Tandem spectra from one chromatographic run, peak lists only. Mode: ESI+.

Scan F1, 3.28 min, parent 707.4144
high, above 20% of base peak: 357.195, 358.199, 373.190, 374.193 | mid, 5-20%: 359.208, 371.174, 375.205 | low, below 5%: 372.178

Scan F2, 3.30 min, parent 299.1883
high, above 20% of base peak: 105.040, 107.056, 119.057, 131.059, 133.075, 135.054, 143.060, 145.076, 147.056, 147.092, 149.071, 157.078, 159.057, 159.094, 161.074, 169.081, 171.094, 175.090, 183.096, 241.142, 281.176, 299.188

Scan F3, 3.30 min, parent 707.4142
high, above 20% of base peak: 357.195, 358.198, 373.190 | mid, 5-20%: 359.209, 371.175, 374.193, 375.204, 375.241

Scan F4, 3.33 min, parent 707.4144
high, above 20% of base peak: 357.195, 358.198, 373.191 | mid, 5-20%: 355.179, 359.208, 371.175, 374.193, 375.205

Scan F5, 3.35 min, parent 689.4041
high, above 20% of base peak: 355.179, 357.195, 358.198 | mid, 5-20%: 356.183, 359.208

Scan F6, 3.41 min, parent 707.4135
high, above 20% of base peak: 357.195, 358.198, 373.190 | mid, 5-20%: 355.179, 359.209, 371.174, 374.194, 375.205

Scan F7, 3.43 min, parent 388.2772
high, above 20% of base peak: 93.038, 105.039, 119.056, 121.036, 131.061, 133.075, 135.056, 145.076, 147.091, 157.079, 161.073, 163.049, 171.095, 173.077, 173.109, 183.098, 189.068, 215.084, 327.146, 331.178, 343.179, 386.190

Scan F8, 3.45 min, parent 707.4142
high, above 20% of base peak: 357.195, 358.198, 373.190 | mid, 5-20%: 355.180, 359.209, 371.175, 374.194, 375.206 | low, below 5%: 375.240

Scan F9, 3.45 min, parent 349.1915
high, above 20% of base peak: 93.039, 95.054, 105.039, 107.056, 117.041, 119.057, 121.074, 131.059, 133.075, 135.054, 143.059, 145.077, 147.092, 149.071, 157.078, 159.057, 159.094, 161.072, 163.088, 173.074, 175.090, 183.097

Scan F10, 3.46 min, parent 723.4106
high, above 20% of base peak: 343.178, 357.195, 358.198, 359.211, 373.190, 374.193, 387.206, 389.187 | mid, 5-20%: 344.182, 355.179, 371.175, 375.205, 375.240, 387.172, 388.176, 388.211, 390.190, 391.195, 403.203 | low, below 5%: 360.216, 385.201, 393.219

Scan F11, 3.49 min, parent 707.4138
high, above 20% of base peak: 343.178, 355.179, 357.195, 358.199, 359.208, 371.175, 373.190, 374.194, 375.243 | mid, 5-20%: 344.182, 356.183, 372.178, 375.205 | low, below 5%: 360.212, 376.247, 377.226

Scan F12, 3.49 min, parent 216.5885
high, above 20% of base peak: 91.022, 93.038, 105.038, 107.054, 117.044, 119.060, 129.042, 133.073, 142.054, 143.061, 147.014, 147.058, 155.029, 155.059, 157.078, 159.094, 161.073, 161.109, 169.049, 173.071, 175.052, 195.067

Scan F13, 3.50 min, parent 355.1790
high, above 20% of base peak: 355.179 | low, below 5%: 107.057, 119.057, 131.058, 133.076, 145.077, 159.093, 163.052, 177.068, 314.200, 327.149, 336.184, 337.169

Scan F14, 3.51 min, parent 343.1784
high, above 20% of base peak: 343.178 | mid, 5-20%: 105.040, 107.058, 119.056, 121.072, 131.059, 133.075, 143.060, 145.077, 157.077, 159.056, 159.095, 163.050, 169.080, 171.093, 177.068, 179.022, 185.112, 196.073, 197.030, 197.111, 341.196

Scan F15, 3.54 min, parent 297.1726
high, above 20% of base peak: 105.040, 107.057, 119.058, 133.075, 143.061, 145.076, 147.056, 155.063, 157.078, 159.058, 159.094, 161.072, 169.079, 171.096, 173.111, 175.090, 183.096, 185.112, 197.114, 199.092, 211.130, 239.127

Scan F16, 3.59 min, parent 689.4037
high, above 20% of base peak: 355.179, 356.183, 357.195 | mid, 5-20%: 358.198, 359.210

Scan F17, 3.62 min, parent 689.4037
high, above 20% of base peak: 355.179, 356.183, 357.194, 358.198, 359.210 | mid, 5-20%: 341.198, 373.191 | low, below 5%: 339.183, 343.214

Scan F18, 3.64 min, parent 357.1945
high, above 20% of base peak: 355.179, 357.194 | low, below 5%: 93.038, 95.018, 95.054, 105.040, 107.058, 131.059, 133.075, 145.074, 147.056, 147.092, 157.079, 161.074, 165.066, 169.078, 173.109, 175.089, 199.091, 299.149, 339.185

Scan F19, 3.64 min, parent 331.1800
high, above 20% of base peak: 93.038, 95.054, 105.040, 107.055, 119.057, 121.072, 131.059, 133.075, 145.077, 147.057, 147.092, 149.072, 157.078, 161.074, 163.053, 169.078, 171.095, 173.075, 175.089, 177.069, 183.095, 187.092

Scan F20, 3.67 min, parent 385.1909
high, above 20% of base peak: 385.191 | mid, 5-20%: 105.042, 157.077, 188.023, 341.164, 353.164, 355.175 | low, below 5%: 107.057, 109.071, 131.057, 143.059, 145.076, 159.092, 201.024, 203.125, 227.087, 255.080, 285.168, 325.208, 343.171, 354.166, 369.156

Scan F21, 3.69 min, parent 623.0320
high, above 20% of base peak: 477.985, 540.004, 558.015, 623.032 | mid, 5-20%: 331.944, 393.964, 413.971, 415.966, 455.983, 457.979, 475.990, 541.008 | low, below 5%: 289.931, 351.950, 353.948, 478.985

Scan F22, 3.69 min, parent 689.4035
high, above 20% of base peak: 355.179, 357.195, 358.199, 359.210 | mid, 5-20%: 327.147, 339.183, 341.198, 353.163, 356.183, 371.174, 373.190, 689.402 | low, below 5%: 343.215

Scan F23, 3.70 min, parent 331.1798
high, above 20% of base peak: 91.022, 105.040, 107.056, 109.035, 119.057, 121.073, 131.059, 133.074, 135.055, 143.061, 145.077, 147.055, 147.092, 149.072, 157.078, 159.093, 163.053, 165.068, 169.079, 171.093, 173.074, 175.092

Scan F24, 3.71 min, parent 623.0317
high, above 20% of base peak: 477.985, 540.004, 558.015, 623.032 | mid, 5-20%: 289.931, 331.944, 351.951, 393.964, 413.970, 415.966, 455.983, 457.979, 475.990, 541.006 | low, below 5%: 125.965, 269.924, 290.914, 333.941, 353.946, 373.957, 478.985

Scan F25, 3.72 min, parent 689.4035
high, above 20% of base peak: 353.163, 355.179, 357.195, 359.210 | mid, 5-20%: 354.167, 356.183, 358.199, 371.175, 373.190 | low, below 5%: 339.182, 341.197

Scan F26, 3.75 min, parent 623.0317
high, above 20% of base peak: 477.986, 540.004, 558.015, 623.032 | mid, 5-20%: 331.944, 351.951, 393.963, 413.972, 415.967, 455.982, 475.991, 541.007 | low, below 5%: 289.931, 457.978, 478.983

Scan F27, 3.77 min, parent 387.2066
high, above 20% of base peak: 124.994, 285.169, 387.206 | mid, 5-20%: 286.173

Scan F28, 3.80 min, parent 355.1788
high, above 20% of base peak: 355.179 | low, below 5%: 105.040, 107.056, 119.057, 133.075, 135.055, 145.077, 149.039, 149.074, 157.079, 159.094, 163.052, 171.095, 175.089, 177.069, 187.052, 191.086, 199.093, 251.167, 314.201, 327.181, 339.184

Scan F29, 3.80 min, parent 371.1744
high, above 20% of base peak: 325.130, 339.147 | mid, 5-20%: 188.024, 311.150, 326.134 | low, below 5%: 340.150

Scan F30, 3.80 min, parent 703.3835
high, above 20% of base peak: 325.131, 355.179, 371.175, 372.178 | mid, 5-20%: 188.024, 311.151, 326.134, 339.147, 353.163, 356.182, 357.193, 369.195, 373.188

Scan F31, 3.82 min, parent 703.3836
high, above 20% of base peak: 325.131, 355.179, 371.174, 372.178, 373.190 | mid, 5-20%: 188.025, 311.151, 326.134, 339.147, 353.163, 356.183, 357.194, 369.196, 374.194 | low, below 5%: 359.210

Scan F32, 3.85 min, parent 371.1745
high, above 20% of base peak: 325.131, 339.146 | mid, 5-20%: 188.024, 311.150, 326.133, 353.163, 355.181, 371.175 | low, below 5%: 177.069, 340.152

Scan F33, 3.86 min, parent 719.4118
high, above 20% of base peak: 285.170, 355.179, 357.195, 387.207, 388.210 | mid, 5-20%: 325.131, 358.198, 359.210, 371.175, 373.191 | low, below 5%: 124.994, 286.173, 356.183, 385.191

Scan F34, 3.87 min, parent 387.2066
high, above 20% of base peak: 124.994, 285.169, 387.206 | mid, 5-20%: 286.173

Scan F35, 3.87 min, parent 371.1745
high, above 20% of base peak: 325.130 | mid, 5-20%: 188.025, 311.150, 326.134, 339.148, 353.162 | low, below 5%: 371.175

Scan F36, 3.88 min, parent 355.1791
high, above 20% of base peak: 355.180 | mid, 5-20%: 105.040, 107.056, 119.058, 131.060, 133.075, 143.060, 157.076, 163.053, 163.113, 169.078, 339.179, 353.164 | low, below 5%: 91.022, 129.041, 135.054, 149.073, 159.094, 161.071, 161.109, 171.092, 189.080

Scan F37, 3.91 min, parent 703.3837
high, above 20% of base peak: 325.130, 353.164, 355.179, 357.194, 359.210, 371.175 | mid, 5-20%: 188.025, 311.151, 326.134, 339.148, 341.199, 354.168, 356.181, 358.199, 372.177, 373.185, 387.207

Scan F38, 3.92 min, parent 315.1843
high, above 20% of base peak: 91.022, 93.038, 105.040, 107.056, 119.058, 121.073, 131.059, 133.075, 135.054, 143.060, 145.077, 149.072, 157.078, 159.094, 161.073, 163.053, 169.079, 171.095, 173.075, 175.054, 177.070, 199.092

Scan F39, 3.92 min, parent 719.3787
high, above 20% of base peak: 325.131, 353.164, 371.175, 372.179, 373.190 | mid, 5-20%: 188.024, 311.151, 326.134, 339.150, 341.199, 354.169, 355.178, 357.196, 387.206, 389.187, 399.206 | low, below 5%: 342.204, 369.158, 374.191, 375.206

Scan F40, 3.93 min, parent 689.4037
high, above 20% of base peak: 325.130, 341.199, 353.164, 355.180, 357.195, 359.211, 371.175, 373.189 | mid, 5-20%: 311.151, 326.132, 339.145, 339.182, 342.202, 343.215, 354.171, 356.183, 358.197, 372.178, 373.227, 374.195, 375.208, 375.242

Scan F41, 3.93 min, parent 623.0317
high, above 20% of base peak: 477.986, 540.004, 558.014, 623.032 | mid, 5-20%: 289.931, 331.944, 351.951, 393.964, 413.972, 415.966, 455.984, 475.990, 541.007 | low, below 5%: 269.923, 457.979

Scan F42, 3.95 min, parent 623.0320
high, above 20% of base peak: 477.985, 540.004, 558.015, 623.032 | mid, 5-20%: 331.943, 351.952, 393.964, 413.970, 415.966, 455.982, 457.978, 475.990, 541.007 | low, below 5%: 289.931, 373.956

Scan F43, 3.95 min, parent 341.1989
high, above 20% of base peak: 339.182, 341.198 | mid, 5-20%: 93.039, 105.038, 121.071, 131.059, 143.059, 145.078, 161.074 | low, below 5%: 119.055, 123.088, 147.088, 159.093, 164.997, 169.077, 177.107, 197.115, 199.126, 207.101, 209.113, 211.129, 323.187

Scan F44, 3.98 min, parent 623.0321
high, above 20% of base peak: 477.986, 540.004, 558.015, 623.032 | mid, 5-20%: 331.944, 351.951, 393.964, 413.970, 415.967, 455.984, 475.989, 541.007 | low, below 5%: 289.931, 329.947, 457.979

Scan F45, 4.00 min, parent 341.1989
high, above 20% of base peak: 341.199 | mid, 5-20%: 339.183 | low, below 5%: 79.021, 91.022, 95.053, 100.046, 107.056, 119.056, 133.077, 135.053, 145.075, 147.094, 149.073, 155.061, 159.057, 159.094, 161.073, 179.068, 180.078, 187.131, 215.127, 287.119

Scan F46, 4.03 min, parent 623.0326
high, above 20% of base peak: 477.985, 540.004, 558.015, 623.032 | mid, 5-20%: 331.944, 351.952, 393.964, 413.970, 415.966, 455.982, 457.978, 475.989, 541.007 | low, below 5%: 289.932, 478.984

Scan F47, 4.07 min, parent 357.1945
high, above 20% of base peak: 357.195 | mid, 5-20%: 355.180 | low, below 5%: 105.040, 119.058, 131.060, 133.076, 147.093, 149.072, 157.077, 159.057, 159.096, 161.072, 171.094, 173.073, 197.109, 199.092, 294.210, 315.189, 325.169, 327.181, 339.179, 341.194

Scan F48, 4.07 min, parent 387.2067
high, above 20% of base peak: 285.169, 387.207 | mid, 5-20%: 124.994, 286.171, 355.177, 385.188 | low, below 5%: 171.097, 357.194

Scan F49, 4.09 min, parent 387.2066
high, above 20% of base peak: 285.170, 387.207 | mid, 5-20%: 124.994, 286.173 | low, below 5%: 355.180

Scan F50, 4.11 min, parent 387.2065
high, above 20% of base peak: 124.993, 285.170, 387.206 | mid, 5-20%: 286.174 | low, below 5%: 355.179

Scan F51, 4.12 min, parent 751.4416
high, above 20% of base peak: 387.207, 388.210 | mid, 5-20%: 285.170 | low, below 5%: 389.212

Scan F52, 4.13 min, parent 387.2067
high, above 20% of base peak: 285.169, 387.207 | mid, 5-20%: 124.994, 286.172 | low, below 5%: 105.039, 107.056, 131.057, 157.075, 175.089, 185.075, 355.174, 385.193

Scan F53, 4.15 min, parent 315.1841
high, above 20% of base peak: 91.023, 93.038, 105.041, 107.056, 119.058, 121.074, 131.059, 133.075, 143.061, 145.077, 147.055, 149.071, 155.063, 157.078, 159.093, 161.073, 169.079, 171.094, 173.074, 173.110, 175.091, 183.096

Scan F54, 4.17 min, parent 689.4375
high, above 20% of base peak: 341.199, 371.211, 372.215 | mid, 5-20%: 339.183, 342.202, 343.214 | low, below 5%: 357.195, 373.195

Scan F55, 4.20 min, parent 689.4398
high, above 20% of base peak: 341.199, 342.203, 357.195, 371.211, 372.214 | mid, 5-20%: 339.183, 343.213, 355.178, 359.211, 373.191

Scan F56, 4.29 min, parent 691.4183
high, above 20% of base peak: 355.179, 357.195, 358.198, 359.210 | mid, 5-20%: 257.136, 325.166, 339.184, 340.190, 341.197, 356.183, 360.216 | low, below 5%: 375.207

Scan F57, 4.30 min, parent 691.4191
high, above 20% of base peak: 355.180, 357.160, 357.194, 358.198, 359.210 | mid, 5-20%: 257.136, 325.167, 339.183, 340.190, 341.199, 356.182, 358.162, 360.214, 371.211, 372.215, 373.189, 375.206 | low, below 5%: 343.212, 353.165

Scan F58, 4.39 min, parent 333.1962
high, above 20% of base peak: 91.023, 105.040, 107.056, 109.035, 119.057, 121.038, 123.051, 131.059, 133.075, 135.054, 143.060, 145.077, 147.056, 149.072, 157.077, 159.094, 161.073, 163.088, 171.093, 173.074, 173.110, 175.091

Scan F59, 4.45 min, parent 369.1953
high, above 20% of base peak: 186.045, 199.054, 213.070, 283.115, 369.195 | mid, 5-20%: 105.040, 107.055, 109.072, 119.057, 121.073, 137.069, 159.059, 175.090, 247.916, 306.236, 313.168, 325.128, 338.171, 339.142, 339.186, 353.198, 367.177

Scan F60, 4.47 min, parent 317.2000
high, above 20% of base peak: 93.039, 105.040, 107.056, 109.035, 119.058, 121.074, 131.060, 133.075, 135.055, 143.060, 145.076, 147.056, 147.092, 149.072, 157.078, 159.094, 161.073, 171.094, 173.110, 175.090, 183.096, 189.107

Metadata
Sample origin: Sarcophyton trocheliophorum
MS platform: maXis
Preparation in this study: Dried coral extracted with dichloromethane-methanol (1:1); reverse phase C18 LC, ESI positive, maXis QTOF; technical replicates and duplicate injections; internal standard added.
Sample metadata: method: C18 reverse phase, ESI positive, maXis; material: soft coral crude extract; latitude and longitude as deposited: 7.31 N, 134.52 E; extract: dichloromethane-methanol (1:1); setting: KB Channel
Data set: Sarcophyton coral samples from Palau
MassIVE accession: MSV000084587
